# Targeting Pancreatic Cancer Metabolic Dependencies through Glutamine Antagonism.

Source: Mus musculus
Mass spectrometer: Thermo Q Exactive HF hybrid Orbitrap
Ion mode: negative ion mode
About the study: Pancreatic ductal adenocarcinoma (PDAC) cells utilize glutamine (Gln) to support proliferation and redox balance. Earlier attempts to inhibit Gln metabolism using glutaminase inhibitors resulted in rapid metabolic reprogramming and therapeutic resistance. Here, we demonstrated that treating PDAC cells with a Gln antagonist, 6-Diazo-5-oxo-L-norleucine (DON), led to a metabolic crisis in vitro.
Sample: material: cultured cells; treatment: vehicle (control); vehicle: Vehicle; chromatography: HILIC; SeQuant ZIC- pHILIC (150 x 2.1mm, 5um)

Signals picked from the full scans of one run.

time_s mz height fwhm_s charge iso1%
808 97.1945 3.3e4 15 - -
808 121.9000 2.7e4 33 - -
810 121.9183 1.3e5 18 - -
810 161.0444 1.1e5 16 - -
810 121.8957 1.0e5 11 - -
810 296.8937 4.0e4 46 - -
810 121.9239 3.9e4 11 - -
810 96.7430 3.8e4 19 - -
810 132.6512 3.5e4 13 - -
810 133.3765 3.5e4 11 - -
810 78.0050 3.3e4 10 - -
811 487.6674 6.6e4 35 - -
811 388.8891 3.5e4 25 - -
811 121.9623 3.3e4 29 - -
811 78.0332 3.1e4 8 - -
811 130.0860 2.9e4 72 - -
812 168.9496 1.9e5 7 - -
812 137.0269 5.2e4 7 - -
812 165.0189 4.5e4 13 - -
812 72.9919 4.2e4 9 - -
812 121.9288 3.5e4 11 - -
812 121.8736 3.3e4 23 - -
812 321.0627 3.3e4 10 - -
812 299.0140 3.2e4 7 - -
812 130.0865 2.6e4 9 - -
812 121.9344 2.6e4 38 - -
813 180.0581 1.0e5 16 - -
813 121.8977 9.4e4 5 - -
813 429.0188 8.9e4 14 - -
813 78.0409 7.1e4 5 - -
813 137.0263 6.5e4 13 - -
813 487.6752 6.2e4 33 - -
813 121.9440 3.8e4 11 - -
813 78.0056 3.6e4 10 - -
813 316.9532 3.4e4 13 - -
813 199.0002 3.0e4 14 - -
813 78.0457 2.8e4 7 - -
813 275.0211 2.8e4 11 - -
814 150.9790 1.3e5 14 - -
814 78.0399 9.4e4 6 - -
814 387.0087 7.9e4 16 - -
814 238.9759 7.5e4 14 - -
814 116.9334 4.8e4 13 - -
814 399.0088 3.5e4 18 - -
814 254.9360 3.5e4 23 - -
814 230.9901 3.3e4 8 - -
814 409.1440 3.1e4 23 - -
816 169.9929 1.3e5 15 - -
816 78.0164 8.5e4 11 - -
816 474.8112 8.0e4 48 - -
816 277.0322 4.9e4 11 - -
816 78.0506 4.1e4 5 - -
816 272.9465 4.0e4 9 - -
816 166.9746 3.8e4 6 - -
816 116.0059 3.6e4 6 - -
816 532.8391 3.1e4 31 - -
816 78.0315 2.8e4 14 - -
816 364.9433 2.8e4 14 - -
816 121.8753 2.6e4 9 - -
817 168.9508 1.3e5 5 - -
817 78.0390 8.5e4 8 - -
817 78.0275 7.9e4 13 - -
817 266.0873 3.6e4 16 - -
818 169.0299 1.7e5 9 - -
818 176.9786 1.2e5 10 - -
818 121.9191 9.1e4 6 - -
818 78.0169 7.2e4 23 - -
820 308.9230 1.3e5 15 - -
820 121.9198 9.9e4 24 - -
820 121.8982 7.4e4 8 - -
820 121.9432 6.3e4 5 - -
820 78.0288 5.8e4 6 - -
820 78.0183 5.2e4 5 - -
820 309.0042 3.6e4 15 - -
820 166.9736 2.9e4 14 - -
821 326.9335 1.1e5 19 - -
821 78.0394 6.3e4 5 - -
821 228.9566 6.2e4 15 - -
821 434.8629 5.2e4 53 - -
821 459.0299 3.4e4 15 - -
822 168.9490 9.9e4 9 - -
822 246.9673 9.0e4 20 - -
822 290.9124 4.3e4 15 - -
822 406.8994 3.4e4 22 - -
822 386.9001 3.1e4 19 - -
823 176.8917 1.0e5 8 - -
823 194.8956 8.3e4 8 - -
823 203.0663 5.9e4 14 - -
823 78.0169 5.3e4 10 - -
823 196.8939 4.7e4 29 - -
825 165.0183 1.4e5 24 - -
825 565.2961 9.7e4 4 1 24
825 376.8347 4.0e4 41 - -
825 78.0511 3.1e4 14 - -
826 121.8969 7.0e4 10 - -
827 282.0193 1.9e5 14 1 6
827 565.2888 1.4e5 17 1 17
827 254.9858 3.3e4 29 - -
827 114.9008 2.8e4 9 - -
827 78.0513 2.6e4 13 - -
